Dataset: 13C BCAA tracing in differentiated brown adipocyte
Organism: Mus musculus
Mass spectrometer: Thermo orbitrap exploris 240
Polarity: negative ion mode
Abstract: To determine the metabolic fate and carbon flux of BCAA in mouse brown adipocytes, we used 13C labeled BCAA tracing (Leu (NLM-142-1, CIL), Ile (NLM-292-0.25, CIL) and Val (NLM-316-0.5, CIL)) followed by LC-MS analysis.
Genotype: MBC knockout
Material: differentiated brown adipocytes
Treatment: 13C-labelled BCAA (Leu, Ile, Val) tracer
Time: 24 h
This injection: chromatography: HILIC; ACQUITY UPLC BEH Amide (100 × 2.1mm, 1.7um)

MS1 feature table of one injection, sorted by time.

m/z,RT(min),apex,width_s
71.014,1.47,3.7e5,12
209.067,1.47,2.1e5,8
335.992,1.47,1.5e5,27
363.004,1.47,1.2e5,9
202.039,1.47,9.8e4,16
312.988,1.47,8.9e4,4
392.926,1.47,7.3e4,9
326.981,1.48,1.8e5,25
258.086,1.48,8.6e4,14
118.993,1.48,7.2e4,26
185.118,1.48,6.9e4,9
101.024,1.50,7.0e5,10
190.957,1.50,4.3e5,11
113.991,1.50,2.3e5,12
612.834,1.50,1.2e5,17
235.985,1.50,1.1e5,10
317.099,1.50,7.5e4,9
279.077,1.50,7.0e4,15
151.007,1.51,7.5e5,11
202.069,1.51,4.5e5,12
308.994,1.51,4.3e5,10
118.050,1.51,4.1e5,29
119.035,1.51,3.5e5,37
202.097,1.51,1.9e5,16
377.908,1.51,1.8e5,21
457.303,1.51,1.6e5,15
186.077,1.51,1.4e5,32
75.064,1.51,1.1e5,16
251.006,1.51,7.7e4,21
207.953,1.53,1.0e6,32
292.931,1.53,2.2e5,25
334.917,1.53,1.5e5,21
338.909,1.53,1.1e5,18
545.936,1.53,1.1e5,17
630.805,1.53,9.8e4,17
489.864,1.53,9.2e4,23
180.013,1.53,8.0e4,14
268.941,1.54,1.1e5,13
120.021,1.54,9.1e4,30
97.041,1.54,8.8e4,6
155.012,1.54,8.7e4,10
80.965,1.56,1.4e5,10
129.031,1.56,1.1e5,57
120.045,1.56,9.9e4,24
165.077,1.56,9.4e4,9
203.055,1.56,8.8e4,9
186.046,1.56,8.3e4,21
134.047,1.56,7.3e4,15
382.904,1.57,9.6e5,17
188.947,1.57,8.7e5,15
190.944,1.57,5.8e5,16
347.971,1.57,2.0e5,23
193.026,1.57,1.8e5,22
543.939,1.57,9.7e4,17
289.102,1.57,8.4e4,26
420.860,1.58,2.7e5,18
384.901,1.58,2.2e5,16
188.967,1.58,1.6e5,10
288.926,1.58,1.4e5,47
190.935,1.58,1.3e5,12
202.047,1.58,1.1e5,23
83.025,1.58,9.2e4,16
202.113,1.58,8.4e4,11
350.890,1.58,8.0e4,19
120.036,1.58,7.4e4,11
148.970,1.58,6.8e4,17
285.182,1.60,5.0e5,21
190.964,1.60,9.9e4,16
419.114,1.60,9.3e4,8
343.007,1.60,9.2e4,9
547.933,1.60,7.2e4,10
415.120,1.61,7.5e5,13
368.012,1.61,2.1e5,11
336.913,1.61,1.7e5,21
121.031,1.61,9.1e4,17
292.140,1.61,8.9e4,10
503.841,1.61,8.1e4,10
253.040,1.61,8.0e4,11
404.894,1.61,7.3e4,15
293.898,1.61,7.1e4,16
288.157,1.63,6.4e5,17
202.091,1.63,3.0e5,8
188.963,1.63,2.2e5,10
120.062,1.63,2.2e5,9
286.929,1.63,2.1e5,46
79.957,1.63,1.8e5,6
346.225,1.63,1.4e5,18
225.964,1.63,1.4e5,27
341.010,1.63,1.2e5,11
462.845,1.63,9.3e4,24
319.076,1.63,8.6e4,14
367.019,1.63,8.5e4,4
134.895,1.63,8.3e4,34
202.118,1.63,8.3e4,8
422.858,1.63,7.6e4,21
416.975,1.63,7.6e4,13
425.930,1.63,7.5e4,6
188.946,1.64,9.9e5,13
255.975,1.64,4.6e5,9
164.021,1.64,3.6e5,119
261.138,1.64,3.5e5,23
188.960,1.64,3.0e5,22
120.061,1.64,2.9e5,9
353.996,1.64,2.0e5,11
363.999,1.64,1.8e5,7
383.908,1.64,1.8e5,15
296.975,1.64,1.5e5,9
223.927,1.64,1.3e5,33
382.937,1.64,1.3e5,7
263.135,1.64,1.2e5,14
384.935,1.64,1.1e5,4
149.959,1.64,1.1e5,9
202.104,1.64,1.0e5,19
419.867,1.64,1.0e5,18
365.997,1.64,1.0e5,11
202.044,1.64,9.3e4,9
273.925,1.64,8.1e4,6
449.034,1.64,7.4e4,11
190.955,1.66,1.0e6,19
179.989,1.66,7.8e5,66
401.895,1.66,4.9e5,17
188.959,1.66,4.7e5,19
321.989,1.66,4.1e5,10
248.080,1.66,2.4e5,12
182.989,1.66,2.0e5,22
271.958,1.66,1.9e5,25
101.061,1.66,1.7e5,14
84.009,1.66,1.6e5,14
298.991,1.66,1.1e5,19
197.044,1.66,1.1e5,26
195.026,1.66,1.0e5,6
618.825,1.66,8.3e4,13
462.886,1.66,7.8e4,10
298.105,1.66,6.9e4,15
190.943,1.67,7.0e5,20
366.015,1.67,3.5e5,12
323.987,1.67,3.2e5,9
614.831,1.67,2.1e5,18
113.991,1.67,1.6e5,4
294.978,1.67,1.6e5,20
349.968,1.67,1.6e5,27
327.005,1.67,1.2e5,20
122.000,1.67,1.1e5,30
168.999,1.67,9.5e4,16
340.952,1.67,8.9e4,10
285.943,1.67,8.8e4,5
201.007,1.67,8.5e4,4
247.914,1.67,8.5e4,8
501.844,1.67,7.2e4,4
407.887,1.67,7.0e4,10
87.009,1.69,7.5e5,18
447.037,1.69,1.6e5,10
320.074,1.69,1.4e5,12
212.033,1.69,1.2e5,6
188.963,1.69,1.0e5,7
253.032,1.69,9.6e4,20
300.979,1.69,9.5e4,4
289.980,1.69,9.3e4,17
315.254,1.69,7.4e4,11
94.925,1.69,7.1e4,15
259.996,1.69,6.9e4,13
632.802,1.69,6.9e4,16
381.991,1.69,6.8e4,16
323.010,1.70,2.6e5,6
274.949,1.70,1.9e5,27
202.098,1.70,1.9e5,3
325.007,1.70,1.7e5,7
188.970,1.70,1.5e5,23
204.924,1.70,1.5e5,18
379.994,1.70,1.4e5,16
188.976,1.70,9.6e4,3
364.983,1.70,8.7e4,20
86.000,1.70,7.2e4,39
370.994,1.70,6.8e4,10
135.076,1.72,1.1e6,33
366.999,1.72,6.7e5,10
351.999,1.72,2.8e5,10
296.994,1.72,1.4e5,30
225.037,1.72,1.3e5,10
254.052,1.72,1.0e5,11
157.014,1.72,9.8e4,8
188.939,1.72,9.2e4,4
202.027,1.72,8.2e4,11
238.011,1.72,8.0e4,7
330.964,1.72,7.8e4,9
484.893,1.72,7.7e4,11
169.027,1.73,1.3e5,8
137.987,1.73,1.2e5,15
356.010,1.73,1.2e5,5
202.065,1.73,9.6e4,7
486.041,1.73,7.9e4,7
193.072,1.74,7.4e5,8
352.957,1.74,1.2e5,10
211.036,1.74,1.1e5,16
293.055,1.74,9.5e4,11
221.067,1.74,9.0e4,8
167.997,1.74,7.3e4,8
132.030,1.74,6.9e4,9
179.056,1.76,3.0e5,22
257.078,1.76,2.6e5,8
